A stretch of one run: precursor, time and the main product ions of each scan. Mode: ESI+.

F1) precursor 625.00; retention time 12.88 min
#m/z,相対強度
100.0760,0.091
117.0914,0.096
133.0866,0.103
201.0469,0.231
279.0944,0.241
413.3241,0.244
423.2159,0.116
515.2635,0.283
554.3709,0.115
576.3848,0.634
576.8867,0.376
577.3875,0.141
598.3975,1.000
598.8994,0.634
599.4020,0.246
620.4107,0.467
620.9120,0.272
621.4144,0.142

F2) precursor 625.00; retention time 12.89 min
#m/z,相対強度
100.0765,0.113
117.0917,0.112
201.0475,0.282
279.0939,0.266
413.3240,0.295
423.2161,0.146
515.2632,0.356
554.3711,0.245
554.8732,0.135
576.3846,0.900
576.8867,0.532
577.3867,0.212
598.3980,1.000
598.8999,0.624
599.4031,0.243
620.4106,0.297
620.9125,0.195
621.4140,0.110

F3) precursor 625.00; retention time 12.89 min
#m/z,相対強度
100.0766,0.102
117.0917,0.111
133.0870,0.097
175.1332,0.090
201.0470,0.278
279.0945,0.272
413.3243,0.280
423.2158,0.161
515.2634,0.340
554.3715,0.371
554.8726,0.213
576.3848,1.000
576.8865,0.614
577.3868,0.230
598.3985,0.747
598.8994,0.450
599.4031,0.175
620.4098,0.139

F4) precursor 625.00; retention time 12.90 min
#m/z,相対強度
100.0762,0.113
117.0912,0.111
133.0865,0.109
201.0469,0.282
279.0945,0.279
413.3236,0.307
423.2165,0.179
515.2634,0.340
532.3610,0.101
554.3716,0.552
554.8737,0.337
555.3751,0.115
576.3846,1.000
576.8864,0.599
577.3874,0.231
598.3973,0.463
598.8996,0.280
599.4049,0.116

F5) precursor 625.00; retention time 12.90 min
#m/z,相対強度
100.0762,0.131
117.0911,0.124
133.0865,0.124
175.1337,0.110
201.0472,0.333
279.0944,0.331
413.3241,0.388
423.2159,0.233
515.2631,0.412
532.3594,0.181
554.3719,0.795
554.8730,0.468
555.3746,0.169
576.3844,1.000
576.8860,0.592
577.3871,0.218
598.3978,0.298
598.8984,0.172

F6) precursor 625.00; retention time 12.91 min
#m/z,相対強度
100.0763,0.150
117.0914,0.145
133.0864,0.116
175.1332,0.108
201.0469,0.363
279.0943,0.343
413.3247,0.404
423.2166,0.260
515.2637,0.444
532.3595,0.330
532.8605,0.174
554.3722,1.000
554.8741,0.566
555.3745,0.200
576.3848,0.791
576.8870,0.466
577.3875,0.192
598.3972,0.138

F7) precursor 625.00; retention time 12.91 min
#m/z,相対強度
100.0763,0.148
117.0916,0.154
133.0868,0.122
175.1337,0.113
201.0470,0.382
279.0947,0.360
413.3249,0.419
423.2158,0.276
515.2639,0.454
532.3594,0.477
532.8605,0.263
533.3600,0.106
554.3723,1.000
554.8737,0.572
555.3743,0.189
576.3853,0.507
576.8862,0.285
577.3881,0.120

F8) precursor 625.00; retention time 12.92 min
#m/z,相対強度
100.0764,0.191
117.0916,0.178
133.0866,0.139
175.1332,0.147
201.0470,0.431
279.0950,0.446
413.3250,0.493
423.2162,0.352
510.3459,0.147
515.2638,0.550
532.3594,0.721
532.8608,0.377
533.3617,0.158
554.3724,1.000
554.8740,0.593
555.3754,0.197
576.3862,0.326
576.8871,0.191

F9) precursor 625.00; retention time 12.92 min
#m/z,相対強度
100.0763,0.248
117.0916,0.220
133.0868,0.183
175.1341,0.194
201.0472,0.632
279.0944,0.651
413.3248,0.654
423.2166,0.466
510.3453,0.264
515.2637,0.756
532.3592,1.000
532.8606,0.576
533.3636,0.241
554.3721,0.945
554.8732,0.515
555.3746,0.189
576.3860,0.208
601.4677,0.187

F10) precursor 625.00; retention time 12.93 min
#m/z,相対強度
100.0762,0.245
117.0914,0.199
133.0872,0.180
175.1332,0.202
201.0470,0.605
279.0946,0.618
413.3243,0.670
423.2160,0.459
443.3356,0.159
510.3454,0.389
510.8484,0.230
515.2640,0.675
532.3598,1.000
532.8610,0.561
533.3627,0.233
554.3721,0.536
554.8735,0.318
601.4669,0.185

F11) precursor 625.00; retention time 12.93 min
#m/z,相対強度
100.0763,0.298
117.0912,0.253
133.0867,0.193
175.1331,0.230
201.0469,0.839
279.0943,0.788
326.3425,0.186
413.3248,0.842
423.2162,0.564
510.3454,0.669
510.8474,0.311
515.2635,0.840
532.3589,1.000
532.8605,0.537
533.3645,0.240
554.3719,0.334
593.4041,0.208
601.4664,0.260

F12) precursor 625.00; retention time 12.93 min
#m/z,相対強度
100.0760,0.325
117.0908,0.295
133.0865,0.220
175.1334,0.290
201.0470,0.901
279.0943,0.956
326.3415,0.252
413.3241,0.974
414.3287,0.209
423.2156,0.768
443.3356,0.219
488.3348,0.208
510.3454,0.788
510.8472,0.443
515.2631,1.000
532.3585,0.878
532.8600,0.490
601.4637,0.324

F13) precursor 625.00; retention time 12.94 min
#m/z,相対強度
100.0764,0.378
117.0918,0.326
175.1337,0.278
201.0470,0.901
279.0941,0.955
326.3423,0.259
413.3244,0.976
414.3268,0.219
423.2166,0.829
443.3348,0.232
488.3346,0.316
510.3458,0.797
510.8477,0.419
515.2636,1.000
532.3595,0.532
532.8605,0.289
593.4058,0.226
601.4665,0.366

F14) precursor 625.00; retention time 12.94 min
#m/z,相対強度
100.0764,0.346
117.0915,0.287
133.0872,0.243
175.1334,0.242
201.0471,1.000
233.1761,0.210
270.2799,0.361
279.0945,0.975
352.3592,0.321
413.3247,0.977
423.2159,0.784
427.3579,0.213
488.3335,0.316
510.3458,0.738
510.8474,0.375
515.2631,0.969
532.3605,0.306
601.4645,0.327

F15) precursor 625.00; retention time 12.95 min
#m/z,相対強度
100.0761,0.368
117.0912,0.293
133.0871,0.214
175.1337,0.253
201.0470,1.000
270.2807,0.612
279.0941,0.942
352.3584,0.441
413.3240,0.935
423.2163,0.901
427.3581,0.241
488.3331,0.454
488.8342,0.225
510.3460,0.525
510.8464,0.286
515.2640,1.000
554.5157,0.223
601.4659,0.388

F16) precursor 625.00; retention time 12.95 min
#m/z,相対強度
100.0762,0.330
117.0912,0.292
124.0877,0.190
133.0870,0.228
175.1337,0.266
201.0474,0.938
270.2798,0.692
279.0944,1.000
352.3578,0.550
413.3245,0.873
414.3283,0.194
423.2159,0.836
488.3338,0.440
488.8347,0.237
510.3454,0.337
515.2631,0.922
554.5161,0.216
601.4661,0.374

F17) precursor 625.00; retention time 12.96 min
#m/z,相対強度
100.0762,0.427
117.0911,0.338
133.0864,0.225
175.1336,0.285
201.0473,1.000
270.2801,0.760
279.0941,0.999
352.3587,0.620
413.3246,0.968
414.3289,0.198
423.2159,0.996
443.3347,0.226
488.3334,0.476
488.8347,0.238
515.2640,0.988
516.2693,0.206
601.4652,0.399

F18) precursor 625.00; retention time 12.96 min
#m/z,相対強度
100.0764,0.385
117.0916,0.295
124.0880,0.201
133.0866,0.224
175.1339,0.260
201.0469,0.968
270.2799,0.560
279.0943,1.000
352.3584,0.452
413.3239,0.816
423.2163,0.951
443.3355,0.206
457.3493,0.182
488.3354,0.399
488.8352,0.185
515.2640,0.857
601.4666,0.397

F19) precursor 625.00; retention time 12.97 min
#m/z,相対強度
100.0766,0.368
117.0915,0.259
124.0877,0.193
133.0871,0.230
175.1335,0.214
201.0473,1.000
270.2810,0.348
279.0946,0.935
352.3586,0.269
413.3253,0.708
423.2161,0.881
443.3357,0.225
466.3198,0.227
488.3331,0.215
515.2640,0.722
557.4404,0.158
601.4667,0.387

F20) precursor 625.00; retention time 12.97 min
#m/z,相対強度
100.0764,0.381
117.0907,0.248
124.0873,0.206
133.0871,0.246
175.1330,0.254
201.0471,0.961
270.2787,0.185
279.0941,0.917
413.3244,0.717
423.2158,1.000
443.3349,0.226
457.3513,0.174
466.3193,0.255
488.3352,0.195
515.2629,0.724
578.4402,0.256
592.4934,0.198
601.4665,0.407

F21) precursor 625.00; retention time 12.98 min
#m/z,相対強度
100.0762,0.382
117.0917,0.258
124.0880,0.183
133.0867,0.198
175.1335,0.207
201.0471,1.000
233.1763,0.162
279.0942,0.907
413.3255,0.606
423.2160,0.905
443.3358,0.249
457.3491,0.150
466.3200,0.195
515.2637,0.627
578.4396,0.315
592.4915,0.200
601.4679,0.340

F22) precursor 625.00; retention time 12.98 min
#m/z,相対強度
100.0759,0.401
117.0920,0.273
124.0872,0.196
133.0870,0.240
175.1333,0.220
186.1251,0.151
201.0472,0.958
279.0945,0.963
413.3243,0.583
423.2160,1.000
424.2189,0.173
443.3339,0.191
457.3497,0.182
515.2633,0.572
557.4443,0.187
578.4405,0.420
592.4911,0.230
601.4660,0.373

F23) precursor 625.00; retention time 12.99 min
#m/z,相対強度
100.0765,0.386
117.0916,0.235
133.0866,0.250
175.1343,0.218
186.1243,0.153
201.0471,0.906
233.1764,0.158
279.0945,0.951
280.0975,0.160
413.3248,0.526
423.2162,1.000
424.2206,0.172
443.3362,0.226
457.3493,0.168
515.2641,0.492
578.4403,0.379
592.4919,0.208
601.4672,0.307

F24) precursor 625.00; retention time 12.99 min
#m/z,相対強度
100.0765,0.396
117.0911,0.237
124.0865,0.191
133.0860,0.219
175.1333,0.216
201.0472,0.991
279.0945,0.927
280.0971,0.157
413.3242,0.424
423.2159,1.000
424.2201,0.162
443.3360,0.180
457.3513,0.173
487.3636,0.149
515.2634,0.422
578.4404,0.308
601.4662,0.307

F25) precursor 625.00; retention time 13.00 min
#m/z,相対強度
100.0764,0.380
117.0910,0.258
133.0865,0.270
175.1329,0.203
201.0469,0.999
279.0944,1.000
280.0985,0.187
413.3243,0.486
423.2160,0.986
424.2197,0.163
443.3356,0.222
457.3519,0.180
487.3600,0.180
515.2637,0.358
550.5206,0.297
568.5312,0.258
578.4400,0.208
601.4664,0.253

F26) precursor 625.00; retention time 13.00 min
#m/z,相対強度
100.0762,0.412
117.0915,0.262
124.0875,0.190
133.0871,0.269
175.1341,0.213
201.0473,0.982
279.0941,0.922
280.0978,0.189
413.3242,0.402
423.2160,1.000
443.3353,0.199
457.3499,0.178
515.2643,0.322
550.5215,0.540
551.5250,0.189
568.5312,0.523
569.5361,0.168
601.4672,0.228

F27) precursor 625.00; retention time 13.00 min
#m/z,相対強度
100.0762,0.416
117.0916,0.249
124.0876,0.230
133.0864,0.250
175.1333,0.216
201.0469,1.000
250.1790,0.210
279.0942,0.983
413.3236,0.381
423.2153,0.957
443.3373,0.240
457.3518,0.199
515.2639,0.272
550.5195,0.713
551.5231,0.280
568.5314,0.737
569.5356,0.247
601.4673,0.204

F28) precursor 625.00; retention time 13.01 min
#m/z,相対強度
100.0765,0.414
117.0913,0.211
124.0871,0.196
133.0860,0.261
175.1343,0.178
201.0470,0.941
250.1785,0.372
279.0948,1.000
304.2107,0.180
413.3245,0.313
423.2157,0.823
443.3345,0.202
457.3506,0.187
515.2637,0.194
550.5206,0.896
551.5234,0.312
568.5306,0.801
569.5347,0.311

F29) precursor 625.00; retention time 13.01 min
#m/z,相対強度
100.0760,0.404
117.0914,0.226
124.0868,0.167
133.0863,0.301
175.1339,0.211
201.0470,0.937
210.1862,0.173
250.1779,0.660
279.0940,0.914
413.3254,0.326
423.2160,0.867
443.3351,0.231
457.3487,0.196
550.5201,1.000
551.5226,0.334
568.5312,0.977
569.5341,0.359
596.3879,0.197

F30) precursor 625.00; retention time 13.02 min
#m/z,相対強度
100.0763,0.390
117.0912,0.238
124.0878,0.203
133.0871,0.299
175.1331,0.166
201.0473,1.000
210.1862,0.202
250.1784,0.819
279.0945,0.927
413.3244,0.245
423.2157,0.792
443.3365,0.232
457.3520,0.193
550.5203,0.850
551.5232,0.318
568.5317,0.807
569.5339,0.289
574.3901,0.160

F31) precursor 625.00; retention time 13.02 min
#m/z,相対強度
100.0760,0.425
117.0918,0.224
124.0873,0.212
133.0864,0.290
175.1325,0.185
201.0469,1.000
210.1857,0.198
250.1784,0.811
279.0937,0.935
413.3240,0.217
423.2159,0.868
443.3342,0.236
457.3500,0.215
550.5199,0.650
551.5247,0.246
568.5296,0.624
569.5330,0.193
580.4547,0.185

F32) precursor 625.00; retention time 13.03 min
#m/z,相対強度
100.0760,0.413
117.0920,0.223
124.0876,0.189
133.0869,0.262
175.1338,0.188
201.0470,0.912
250.1784,0.658
279.0941,1.000
280.0985,0.156
413.3233,0.181
423.2162,0.884
424.2201,0.161
443.3349,0.219
457.3513,0.211
550.5189,0.408
568.5310,0.439
574.3878,0.173
580.4568,0.207

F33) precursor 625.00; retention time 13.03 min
#m/z,相対強度
100.0763,0.399
117.0915,0.209
124.0875,0.213
133.0865,0.285
177.1137,0.170
201.0471,1.000
250.1788,0.478
279.0940,0.970
280.0976,0.183
318.2229,0.156
413.3257,0.210
423.2168,0.944
443.3346,0.226
457.3511,0.202
550.5211,0.250
568.5303,0.268
574.3862,0.171
580.4546,0.200

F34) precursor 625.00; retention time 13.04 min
#m/z,相対強度
100.0762,0.426
117.0919,0.216
124.0882,0.162
133.0867,0.293
175.1337,0.185
201.0472,1.000
250.1789,0.243
279.0950,0.938
413.3254,0.180
423.2164,0.861
424.2198,0.161
443.3351,0.210
457.3506,0.217
550.5206,0.161
568.5323,0.143
574.3869,0.153
580.4559,0.223
596.0555,0.141

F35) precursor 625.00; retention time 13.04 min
#m/z,相対強度
89.0602,0.147
100.0763,0.430
117.0916,0.230
124.0875,0.187
133.0864,0.274
175.1330,0.187
177.1128,0.140
201.0468,0.947
279.0945,1.000
280.0977,0.191
413.3258,0.179
423.2163,0.864
443.3354,0.212
457.3494,0.220
487.3615,0.164
557.4413,0.140
574.3884,0.144
580.4559,0.199

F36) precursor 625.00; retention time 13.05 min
#m/z,相対強度
98.9857,0.144
100.0763,0.380
117.0915,0.241
124.0871,0.189
133.0863,0.251
175.1330,0.179
201.0468,1.000
279.0938,0.958
280.0983,0.151
413.3240,0.168
423.2162,0.780
443.3339,0.192
457.3504,0.255
557.4409,0.152
580.4573,0.195
596.0552,0.147
601.4632,0.166
606.4836,0.180

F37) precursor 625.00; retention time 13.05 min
#m/z,相対強度
98.9844,0.168
100.0765,0.416
117.0911,0.212
124.0876,0.193
133.0866,0.273
175.1338,0.191
201.0468,0.915
279.0940,1.000
280.0978,0.172
413.3256,0.161
423.2162,0.734
423.2647,0.150
443.3350,0.206
457.3495,0.240
557.4389,0.186
580.4564,0.175
601.4651,0.388
606.4816,0.169

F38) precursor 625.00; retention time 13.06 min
#m/z,相対強度
98.9845,0.174
100.0764,0.416
117.0914,0.219
124.0880,0.202
133.0868,0.293
175.1339,0.190
201.0468,0.952
279.0942,1.000
280.0981,0.161
423.2159,0.657
423.2628,0.176
443.3334,0.225
457.3508,0.280
513.4140,0.158
557.4409,0.274
601.4655,0.624
602.4685,0.188
606.4823,0.151

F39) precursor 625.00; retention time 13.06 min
#m/z,相対強度
89.0602,0.147
98.9845,0.207
100.0765,0.444
117.0913,0.230
124.0867,0.199
133.0865,0.295
175.1339,0.222
201.0468,0.997
279.0941,0.961
423.2177,0.711
423.2616,0.232
443.3324,0.281
457.3508,0.323
513.4129,0.177
557.4390,0.427
559.2897,0.180
601.4658,1.000
602.4709,0.326

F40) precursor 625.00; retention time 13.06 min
#m/z,相対強度
98.9850,0.167
100.0764,0.297
117.0909,0.177
124.0881,0.146
133.0868,0.197
175.1332,0.156
201.0470,0.667
279.0941,0.642
423.2167,0.436
423.2637,0.192
443.3336,0.183
457.3520,0.255
513.4133,0.168
557.4396,0.471
558.4428,0.112
559.2898,0.139
601.4656,1.000
602.4707,0.355

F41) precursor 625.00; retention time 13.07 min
#m/z,相対強度
58.0291,0.167
59.0495,0.261
89.0602,0.183
98.9844,0.247
100.0762,0.528
117.0912,0.259
124.0878,0.164
133.0868,0.191
201.0471,0.637
279.0946,0.693
423.2167,0.289
423.2637,0.185
457.3528,0.209
513.4167,0.205
557.4416,0.563
558.4466,0.167
601.4678,1.000
602.4706,0.302

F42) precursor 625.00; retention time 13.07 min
#m/z,相対強度
98.9850,0.165
100.0766,0.231
117.0911,0.136
124.0876,0.111
133.0867,0.145
175.1333,0.109
201.0473,0.482
279.0944,0.460
423.2158,0.227
423.2620,0.201
443.3282,0.167
457.3517,0.205
513.4137,0.304
557.4401,0.770
558.4436,0.250
559.2897,0.137
601.4659,1.000
602.4691,0.306

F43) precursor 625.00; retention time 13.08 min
#m/z,相対強度
98.9847,0.150
100.0761,0.190
117.0917,0.150
133.0865,0.124
175.1334,0.121
201.0471,0.512
279.0945,0.469
423.2155,0.203
423.2624,0.199
443.3297,0.143
457.3513,0.216
513.4130,0.470
514.4191,0.135
557.4393,1.000
558.4429,0.305
559.2897,0.152
601.4664,0.918
602.4690,0.283

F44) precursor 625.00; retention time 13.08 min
#m/z,相対強度
98.9846,0.129
100.0764,0.174
117.0914,0.119
133.0860,0.108
201.0469,0.419
279.0938,0.437
423.2155,0.146
423.2611,0.197
443.3274,0.112
457.3514,0.193
469.3858,0.174
513.4122,0.621
514.4164,0.165
557.4390,1.000
558.4424,0.295
559.2889,0.165
601.4656,0.584
602.4684,0.177

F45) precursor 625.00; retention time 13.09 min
#m/z,相対強度
98.9845,0.148
100.0762,0.164
117.0920,0.128
133.0872,0.115
175.1332,0.106
201.0469,0.405
279.0945,0.432
423.2158,0.141
423.2614,0.201
457.3512,0.226
469.3871,0.340
513.4136,0.869
514.4169,0.220
557.4402,1.000
558.4427,0.289
559.2903,0.211
601.4664,0.382
602.4704,0.120

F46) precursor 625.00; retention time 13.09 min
#m/z,相対強度
98.9845,0.148
100.0762,0.143
117.0917,0.117
175.1336,0.110
201.0472,0.342
279.0942,0.338
423.2149,0.103
423.2611,0.213
425.3625,0.115
457.3512,0.209
469.3871,0.512
470.3905,0.128
513.4139,1.000
514.4172,0.274
557.4394,0.807
558.4427,0.237
559.2896,0.185
601.4648,0.195

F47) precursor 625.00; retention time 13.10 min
#m/z,相対強度
98.9851,0.147
100.0762,0.130
117.0915,0.108
175.1331,0.090
201.0469,0.313
279.0945,0.309
423.2621,0.188
425.3612,0.182
443.3353,0.083
457.3511,0.205
469.3879,0.662
470.3916,0.157
513.4140,1.000
514.4174,0.272
557.4399,0.551
558.4448,0.168
559.2903,0.173
601.4662,0.083

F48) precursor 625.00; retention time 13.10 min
#m/z,相対強度
98.9848,0.149
100.0763,0.149
117.0914,0.110
133.0868,0.080
175.1338,0.101
201.0472,0.349
279.0947,0.356
423.2615,0.219
425.3613,0.325
429.3743,0.130
457.3511,0.217
469.3874,0.852
470.3907,0.204
513.4139,1.000
514.4177,0.270
557.4407,0.386
558.4430,0.106
559.2897,0.167

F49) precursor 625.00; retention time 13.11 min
#m/z,相対強度
98.9845,0.159
100.0765,0.162
117.0917,0.123
175.1340,0.118
201.0471,0.384
233.1762,0.086
279.0948,0.376
423.2624,0.240
425.3616,0.440
426.3649,0.101
429.3741,0.235
457.3509,0.246
469.3878,1.000
470.3905,0.243
513.4140,0.867
514.4170,0.237
557.4406,0.227
559.2903,0.211

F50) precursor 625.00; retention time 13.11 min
#m/z,相対強度
98.9847,0.182
100.0765,0.186
117.0913,0.141
175.1334,0.137
201.0472,0.467
279.0944,0.453
423.2615,0.246
425.3615,0.544
426.3651,0.131
429.3750,0.412
430.3778,0.115
457.3512,0.294
469.3875,1.000
470.3903,0.246
513.4140,0.701
514.4176,0.173
557.4418,0.115
559.2903,0.232

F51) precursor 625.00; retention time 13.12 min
#m/z,相対強度
98.9845,0.230
100.0761,0.234
117.0914,0.202
175.1337,0.152
201.0469,0.568
279.0945,0.548
284.2957,0.163
423.2611,0.331
425.3608,0.690
426.3641,0.159
429.3734,0.688
430.3773,0.198
441.3000,0.166
457.3500,0.390
469.3869,1.000
470.3896,0.256
513.4138,0.553
559.2898,0.355

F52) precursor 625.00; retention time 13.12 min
#m/z,相対強度
98.9849,0.337
100.0762,0.338
117.0913,0.278
175.1336,0.233
201.0470,0.788
279.0943,0.770
284.2954,0.260
423.2611,0.447
425.3609,0.820
429.3734,1.000
430.3777,0.316
441.3002,0.243
457.3505,0.587
469.3869,0.923
470.3905,0.232
513.4135,0.422
524.3618,0.184
559.2903,0.520

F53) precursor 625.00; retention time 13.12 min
#m/z,相対強度
98.9845,0.348
100.0764,0.351
117.0913,0.288
175.1340,0.263
201.0472,0.858
279.0941,0.815
284.2956,0.303
423.2613,0.479
425.3602,0.599
429.3739,1.000
430.3774,0.295
441.2989,0.370
457.3503,0.688
469.3865,0.525
513.4135,0.264
524.3603,0.186
559.2903,0.578
618.4712,0.204

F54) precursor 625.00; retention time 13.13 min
#m/z,相対強度
98.9844,0.378
100.0761,0.386
117.0920,0.319
175.1327,0.284
201.0472,0.940
233.1758,0.196
279.0938,1.000
284.2963,0.296
423.2617,0.521
425.3616,0.428
429.3741,0.881
430.3783,0.246
441.2990,0.461
443.3361,0.212
457.3508,0.828
469.3873,0.308
559.2896,0.658
618.4718,0.264

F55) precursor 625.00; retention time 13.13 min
#m/z,相対強度
98.9846,0.435
100.0765,0.470
117.0913,0.352
124.0874,0.209
175.1331,0.305
201.0471,0.992
233.1758,0.220
279.0941,1.000
284.2962,0.272
423.2617,0.599
425.3610,0.246
429.3731,0.719
441.2998,0.724
443.3353,0.248
457.3509,0.904
524.3605,0.278
559.2901,0.807
618.4716,0.278

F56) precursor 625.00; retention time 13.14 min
#m/z,相対強度
98.9849,0.427
100.0764,0.423
117.0913,0.363
175.1331,0.320
186.1250,0.195
201.0469,0.936
233.1753,0.181
279.0941,1.000
423.2619,0.541
429.3736,0.356
441.2986,0.762
442.3040,0.198
443.3334,0.203
457.3507,0.882
458.3546,0.202
524.3605,0.238
559.2899,0.748
618.4718,0.219

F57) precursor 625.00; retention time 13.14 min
#m/z,相対強度
98.9847,0.410
100.0762,0.412
117.0916,0.349
175.1330,0.278
186.1240,0.197
201.0474,1.000
233.1762,0.218
279.0946,0.968
280.0989,0.178
354.3752,0.222
423.2631,0.567
441.2988,0.960
442.3024,0.260
443.3344,0.247
457.3508,0.944
458.3535,0.203
524.3617,0.271
559.2900,0.771

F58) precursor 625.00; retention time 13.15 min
#m/z,相対強度
98.9850,0.406
100.0765,0.427
117.0916,0.339
124.0872,0.168
175.1330,0.292
186.1255,0.184
201.0473,1.000
233.1758,0.185
279.0942,0.898
354.3737,0.201
423.2623,0.471
441.2986,0.910
442.3033,0.271
443.3336,0.215
457.3510,0.861
458.3541,0.199
524.3617,0.237
559.2905,0.755

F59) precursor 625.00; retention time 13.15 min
#m/z,相対強度
98.9847,0.336
100.0761,0.347
117.0922,0.284
124.0878,0.177
175.1338,0.266
186.1240,0.159
201.0474,0.860
233.1764,0.175
279.0946,0.844
354.3751,0.171
423.2625,0.399
441.2992,1.000
442.3034,0.233
443.3358,0.197
457.3512,0.791
458.3549,0.176
524.3628,0.202
559.2903,0.631

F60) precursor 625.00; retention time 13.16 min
#m/z,相対強度
98.9846,0.360
100.0765,0.372
117.0915,0.276
124.0870,0.151
175.1333,0.262
186.1246,0.161
201.0471,0.807
233.1757,0.163
279.0942,0.804
326.3427,0.206
423.2614,0.405
441.2993,1.000
442.3024,0.245
443.3346,0.181
457.3510,0.805
458.3550,0.177
524.3597,0.146
559.2896,0.671

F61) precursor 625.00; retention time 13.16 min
#m/z,相対強度
98.9847,0.317
100.0764,0.342
117.0916,0.254
124.0881,0.149
175.1338,0.212
201.0469,0.702
233.1762,0.170
279.0946,0.767
326.3421,0.190
423.2620,0.351
441.2985,1.000
442.3023,0.257
443.3344,0.187
457.3508,0.762
458.3550,0.177
524.3607,0.175
559.2899,0.643
560.2936,0.153

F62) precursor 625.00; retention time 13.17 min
#m/z,相対強度
98.9845,0.331
100.0758,0.354
117.0919,0.271
124.0872,0.183
175.1342,0.264
186.1244,0.165
201.0473,0.875
233.1761,0.188
279.0944,0.930
326.3433,0.201
423.2618,0.376
441.2987,1.000
442.3025,0.245
443.3345,0.191
457.3507,0.896
458.3557,0.213
559.2908,0.718
560.2947,0.163

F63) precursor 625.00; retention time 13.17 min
#m/z,相対強度
98.9849,0.320
100.0763,0.369
117.0918,0.251
124.0874,0.161
175.1337,0.249
186.1243,0.142
201.0474,0.850
233.1764,0.153
279.0944,0.844
423.2624,0.377
441.2994,1.000
442.3018,0.238
443.3336,0.178
457.3511,0.833
458.3554,0.197
469.3868,0.149
494.2549,0.149
559.2896,0.671

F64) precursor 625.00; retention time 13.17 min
#m/z,相対強度
98.9847,0.321
100.0764,0.385
117.0918,0.270
149.0250,0.168
175.1332,0.236
186.1250,0.162
201.0472,0.862
233.1761,0.175
279.0944,0.783
423.2631,0.335
441.2992,1.000
442.3025,0.290
443.3342,0.167
457.3509,0.924
458.3560,0.202
469.3878,0.173
494.2555,0.171
559.2911,0.690

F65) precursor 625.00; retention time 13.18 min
#m/z,相対強度
98.9846,0.310
100.0761,0.333
117.0912,0.245
124.0871,0.161
149.0244,0.170
175.1339,0.224
201.0473,0.810
279.0950,0.802
423.2624,0.344
441.2989,1.000
442.3036,0.255
443.3327,0.181
457.3506,0.859
458.3546,0.216
469.3880,0.185
494.2551,0.194
559.2906,0.716
560.2944,0.166

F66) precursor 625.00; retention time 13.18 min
#m/z,相対強度
98.9850,0.317
100.0761,0.381
117.0917,0.256
149.0241,0.174
175.1336,0.209
201.0475,0.820
233.1770,0.140
279.0943,0.832
423.2621,0.289
441.2991,1.000
442.3029,0.262
443.3341,0.150
457.3506,0.878
458.3549,0.192
469.3878,0.146
494.2545,0.198
559.2900,0.646
621.4241,0.151

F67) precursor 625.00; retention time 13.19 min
#m/z,相対強度
98.9851,0.306
100.0765,0.374
117.0917,0.230
149.0240,0.200
175.1344,0.224
201.0472,0.746
233.1765,0.144
279.0946,0.737
280.0978,0.146
423.2623,0.281
441.2993,1.000
442.3025,0.246
443.3330,0.182
457.3519,0.882
458.3554,0.221
494.2541,0.209
559.2905,0.637
560.2933,0.151

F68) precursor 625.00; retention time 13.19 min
#m/z,相対強度
98.9848,0.258
100.0765,0.330
117.0914,0.202
124.0864,0.117
149.0239,0.188
175.1340,0.186
201.0470,0.739
233.1756,0.130
279.0945,0.689
423.2623,0.250
441.2992,1.000
442.3036,0.285
443.3323,0.165
457.3508,0.805
458.3549,0.187
494.2547,0.226
559.2904,0.623
560.2935,0.124

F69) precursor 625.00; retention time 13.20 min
#m/z,相対強度
98.9842,0.211
100.0762,0.273
117.0913,0.160
124.0874,0.107
149.0237,0.184
175.1336,0.145
201.0472,0.582
233.1753,0.115
279.0942,0.557
280.0989,0.111
423.2621,0.206
441.2987,1.000
442.3014,0.221
443.3326,0.144
457.3506,0.732
458.3539,0.157
494.2537,0.213
559.2899,0.520

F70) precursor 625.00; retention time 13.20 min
#m/z,相対強度
98.9848,0.183
100.0764,0.257
117.0907,0.138
124.0882,0.113
149.0243,0.208
175.1341,0.142
201.0473,0.508
233.1761,0.099
279.0944,0.542
423.2623,0.152
441.2990,1.000
442.3024,0.257
443.3356,0.111
457.3511,0.641
458.3541,0.133
494.2544,0.228
559.2908,0.498
560.2943,0.110

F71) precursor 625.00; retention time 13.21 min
#m/z,相対強度
98.9850,0.185
100.0762,0.257
117.0918,0.131
124.0877,0.097
149.0246,0.208
175.1341,0.127
201.0473,0.562
279.0945,0.563
280.0970,0.099
355.0720,0.114
423.2620,0.153
441.2985,1.000
442.3027,0.260
443.3339,0.119
457.3510,0.623
458.3546,0.135
494.2534,0.226
559.2902,0.476

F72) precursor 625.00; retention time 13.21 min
#m/z,相対強度
98.9846,0.184
100.0764,0.243
117.0919,0.134
149.0243,0.222
175.1343,0.122
201.0473,0.544
279.0944,0.552
355.0705,0.194
371.1028,0.143
423.2628,0.152
429.0900,0.119
441.2986,1.000
442.3026,0.273
443.3343,0.122
457.3510,0.611
458.3545,0.130
494.2541,0.228
559.2900,0.417

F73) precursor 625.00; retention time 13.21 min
#m/z,相対強度
98.9843,0.156
100.0762,0.232
117.0911,0.131
149.0241,0.218
201.0468,0.561
279.0938,0.530
281.0524,0.155
341.0190,0.179
355.0701,0.336
371.1017,0.258
423.2627,0.151
429.0888,0.203
441.2982,1.000
442.3031,0.280
457.3507,0.665
458.3535,0.142
494.2536,0.262
559.2896,0.424

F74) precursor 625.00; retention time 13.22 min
#m/z,相対強度
98.9847,0.168
100.0759,0.253
149.0240,0.219
201.0470,0.544
223.0655,0.139
279.0941,0.539
281.0515,0.187
341.0186,0.291
355.0708,0.457
356.0712,0.148
371.1019,0.395
429.0891,0.302
441.2981,1.000
442.3018,0.266
445.1212,0.174
457.3505,0.599
494.2532,0.265
559.2893,0.406

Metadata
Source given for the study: cover crops
Material: root exudate
Method: UPLC T3 column, positive mode, Q-TOF DIA
Setting: hydroponic
Title: CoverCrop RootExudates LCMS/MS DIA
